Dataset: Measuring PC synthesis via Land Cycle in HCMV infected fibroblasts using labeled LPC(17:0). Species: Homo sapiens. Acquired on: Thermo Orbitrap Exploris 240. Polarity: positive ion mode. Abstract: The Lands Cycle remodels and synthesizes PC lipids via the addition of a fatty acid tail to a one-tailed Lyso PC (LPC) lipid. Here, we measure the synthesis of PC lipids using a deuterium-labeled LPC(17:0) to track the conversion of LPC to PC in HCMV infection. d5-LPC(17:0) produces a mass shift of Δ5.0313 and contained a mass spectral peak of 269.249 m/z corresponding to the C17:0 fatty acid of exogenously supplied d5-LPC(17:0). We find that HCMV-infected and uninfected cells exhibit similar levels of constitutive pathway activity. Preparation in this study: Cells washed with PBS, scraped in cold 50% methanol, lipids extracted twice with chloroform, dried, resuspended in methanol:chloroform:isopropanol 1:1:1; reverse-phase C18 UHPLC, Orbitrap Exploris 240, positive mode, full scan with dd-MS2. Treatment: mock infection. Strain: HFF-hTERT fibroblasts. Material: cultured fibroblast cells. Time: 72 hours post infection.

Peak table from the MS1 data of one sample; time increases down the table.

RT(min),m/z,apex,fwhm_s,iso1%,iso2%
6.01,1201.699,1.5e5,4,89,38
6.01,1219.712,1.2e5,4,51,-
6.01,1223.681,7.7e4,4,64,-
6.01,1135.711,6.9e4,3,-,-
6.01,752.509,6.2e4,8,-,-
6.01,760.610,5.8e4,4,-,-
6.01,558.421,5.3e4,19,-,-
6.02,829.484,2.6e5,5,48,-
6.02,1171.743,1.1e5,4,-,-
6.02,807.502,1.1e5,6,61,-
6.02,618.452,1.0e5,7,61,-
6.02,764.577,1.0e5,11,45,-
6.02,851.466,9.4e4,6,-,-
6.02,590.433,8.6e4,5,-,-
6.02,702.546,6.9e4,6,-,-
6.02,786.528,6.1e4,9,-,-
6.02,386.272,5.5e4,17,-,-
6.02,462.146,5.2e4,23,-,-
6.02,555.420,5.1e4,6,-,-
6.02,544.457,5.1e4,7,-,-
6.03,540.426,6.2e5,4,36,-
6.03,489.313,2.9e5,16,-,-
6.03,824.528,2.7e5,5,44,-
6.03,760.549,2.2e5,10,41,-
6.03,853.709,2.2e5,4,47,-
6.03,547.472,1.9e5,6,-,-
6.03,704.561,1.9e5,12,-,-
6.03,792.575,1.6e5,6,60,-
6.03,796.614,1.3e5,4,45,-
6.03,484.384,8.9e4,12,-,-
6.03,544.493,8.4e4,6,-,-
6.03,702.395,6.4e4,8,-,-
6.03,671.602,5.9e4,9,-,-
6.03,737.552,5.8e4,11,-,-
6.05,996.647,2.0e5,4,53,-
6.05,962.677,1.4e5,6,55,-
6.05,613.182,9.4e4,31,39,-
6.05,623.407,7.2e4,9,-,-
6.05,782.532,5.5e4,12,-,-
6.06,369.336,3.7e5,4,31,-
6.06,1018.629,1.0e5,3,59,-
6.06,465.355,6.8e4,16,-,-
6.07,387.347,3.2e5,4,23,-
6.07,383.284,2.5e5,6,-,-
6.07,517.350,2.5e5,4,26,-
6.07,391.213,1.9e5,5,21,-
6.07,323.226,1.7e5,4,-,-
6.07,967.632,1.5e5,5,57,-
6.07,329.243,1.5e5,5,-,-
6.07,674.531,1.2e5,6,-,-
6.07,429.373,1.1e5,4,-,-
6.07,404.373,1.1e5,4,-,-
6.07,784.549,1.1e5,8,37,-
6.07,889.499,8.6e4,6,62,-
6.07,421.295,8.1e4,6,-,-
6.07,594.509,6.3e4,8,-,-
6.07,672.457,6.2e4,4,-,-
6.07,254.284,6.0e4,13,-,-
6.07,437.435,5.9e4,3,-,-
6.08,321.315,4.1e5,6,25,-
6.08,675.676,2.0e5,4,58,-
6.08,743.483,1.6e5,5,42,-
6.08,607.497,1.3e5,4,-,-
6.08,620.467,1.2e5,25,-,-
6.08,773.552,1.2e5,22,-,-
6.08,341.236,1.1e5,4,-,-
6.08,697.466,1.1e5,3,-,-
6.08,458.305,1.0e5,4,-,-
6.08,738.528,8.8e4,4,-,-
6.08,975.746,8.4e4,3,-,-
6.08,466.235,6.8e4,4,-,-
6.08,209.190,6.5e4,9,-,-
6.08,695.510,6.4e4,4,-,-
6.09,798.563,2.4e5,8,44,-
6.09,1178.720,2.3e5,4,-,-
6.09,495.368,1.9e5,5,26,-
6.09,303.305,1.8e5,5,-,-
6.09,632.465,1.7e5,8,35,-
6.09,596.488,1.7e5,4,46,-
6.09,884.543,1.5e5,8,59,-
6.09,425.446,1.4e5,4,-,-
6.09,911.750,1.4e5,6,76,-
6.09,778.524,1.3e5,9,66,-
6.09,836.544,1.3e5,7,57,-
6.09,818.590,1.1e5,18,-,-
6.09,841.499,9.3e4,5,72,-
6.09,397.415,9.2e4,10,-,-
6.09,405.300,9.1e4,13,-,-
6.09,624.420,9.1e4,4,-,-
6.09,721.500,8.5e4,3,-,-
6.09,622.483,7.9e4,8,-,-
6.09,640.551,7.8e4,7,-,-
6.09,629.479,7.7e4,3,-,-
6.09,597.556,7.5e4,8,-,-
6.09,274.274,7.2e4,32,-,-
6.10,370.303,4.2e5,8,16,-
6.10,734.533,3.6e5,5,47,-
6.10,700.492,3.6e5,13,38,-
6.10,673.528,3.3e5,4,-,-
6.10,1156.737,2.6e5,4,51,-
6.10,790.595,2.1e5,6,57,20
6.10,523.299,1.9e5,4,55,-
6.10,459.201,1.8e5,6,-,-
6.10,756.516,1.6e5,5,51,-
6.10,496.436,1.5e5,4,-,-
6.10,614.501,1.4e5,4,-,-
6.10,535.360,1.2e5,4,-,-
6.10,706.465,8.1e4,10,-,-
6.10,796.547,8.1e4,30,-,-
6.10,765.463,6.2e4,4,-,-
6.10,475.357,6.1e4,8,-,-
6.10,907.260,5.8e4,25,-,-
6.10,440.358,5.4e4,28,-,-
6.10,658.480,5.4e4,4,-,-
6.10,296.295,5.3e4,5,-,-
6.10,787.568,5.3e4,18,-,-
6.10,369.231,5.3e4,4,-,-
6.10,420.219,5.3e4,13,-,-
6.10,878.781,5.2e4,3,-,-
6.11,425.339,1.7e5,4,40,-
6.11,705.565,9.1e4,13,-,-
6.11,367.336,7.1e4,5,-,-
6.11,649.527,6.2e4,6,-,-
6.12,557.435,1.6e5,6,-,-
6.13,719.570,2.3e5,6,50,-
6.13,579.402,2.2e5,6,38,-
6.13,817.547,2.1e5,4,82,17
6.13,541.446,1.6e5,6,39,-
6.13,788.544,1.3e5,9,42,-
6.13,526.483,1.1e5,6,-,-
6.13,752.590,1.1e5,4,-,-
6.13,385.347,1.1e5,8,-,-
6.13,793.499,8.5e4,8,56,-
6.13,822.503,7.9e4,3,-,-
6.13,813.549,7.4e4,18,-,-
6.13,886.556,6.0e4,10,-,-
6.13,908.259,5.8e4,7,-,-
6.13,1044.644,5.7e4,4,-,-
6.13,1030.550,5.5e4,3,-,-
6.13,1244.756,5.2e4,3,-,-
6.14,585.484,1.7e5,5,28,-
6.14,625.423,1.5e5,8,43,-
6.14,901.642,1.3e5,4,55,-
6.14,931.719,1.2e5,3,-,-
6.14,851.548,8.7e4,5,-,-
6.14,492.391,8.3e4,6,-,-
6.14,953.705,7.2e4,4,-,-
6.14,766.462,5.9e4,9,-,-
6.14,531.272,5.5e4,28,-,-
6.15,698.473,2.6e5,8,50,-
6.15,688.491,2.1e5,11,44,-
6.15,661.528,2.0e5,5,35,-
6.15,548.465,1.5e5,10,45,-
6.15,627.603,1.3e5,13,51,-
6.15,634.444,1.2e5,4,37,-
6.15,1167.736,1.1e5,4,85,-
6.15,631.416,1.1e5,6,45,-
6.15,1265.736,8.2e4,6,71,-
6.15,425.377,7.3e4,3,-,-
6.15,212.201,7.1e4,9,-,-
6.15,969.793,6.9e4,5,-,-
6.15,785.465,6.3e4,4,-,-
6.15,874.545,5.6e4,6,-,-
6.15,566.478,5.3e4,4,-,-
6.16,764.544,4.8e5,6,42,19
6.16,508.472,3.8e5,6,39,9
6.16,747.515,3.1e5,6,50,-
6.16,425.363,2.8e5,8,37,-
6.16,311.258,1.4e5,6,30,-
6.16,1022.662,8.7e4,5,-,-
6.16,1243.752,8.6e4,6,-,-
6.16,425.174,6.9e4,38,-,-
6.16,839.481,5.4e4,8,-,-
6.16,1189.718,5.1e4,4,-,-
6.17,812.542,1.4e5,14,-,-
6.17,691.539,8.3e4,4,-,-
6.17,859.474,6.0e4,11,-,-
6.17,834.594,5.7e4,3,-,-
6.18,791.481,2.4e5,6,55,-
6.18,371.101,2.1e5,6,25,19
6.18,708.518,9.4e4,4,-,-
6.18,838.543,8.5e4,3,-,-
6.18,843.499,7.5e4,3,-,-
6.19,490.316,1.2e5,18,-,-
6.19,553.502,7.1e4,16,-,-
6.20,750.565,5.8e5,9,47,12
6.20,355.070,1.6e5,9,30,-
6.20,934.640,1.3e5,6,75,-
6.20,887.693,1.1e5,4,61,-
6.20,779.598,7.2e4,11,-,-
6.20,986.524,5.4e4,3,-,-
6.21,708.562,2.5e5,3,40,-
6.21,273.091,1.8e5,6,28,-
6.21,729.506,8.4e4,9,-,-
6.21,409.162,8.3e4,26,-,-
6.21,724.548,8.1e4,6,-,-
6.21,514.386,7.2e4,9,-,-
6.21,1010.663,6.5e4,4,-,-
6.21,566.454,6.2e4,8,-,-
6.21,223.064,5.7e4,13,-,-
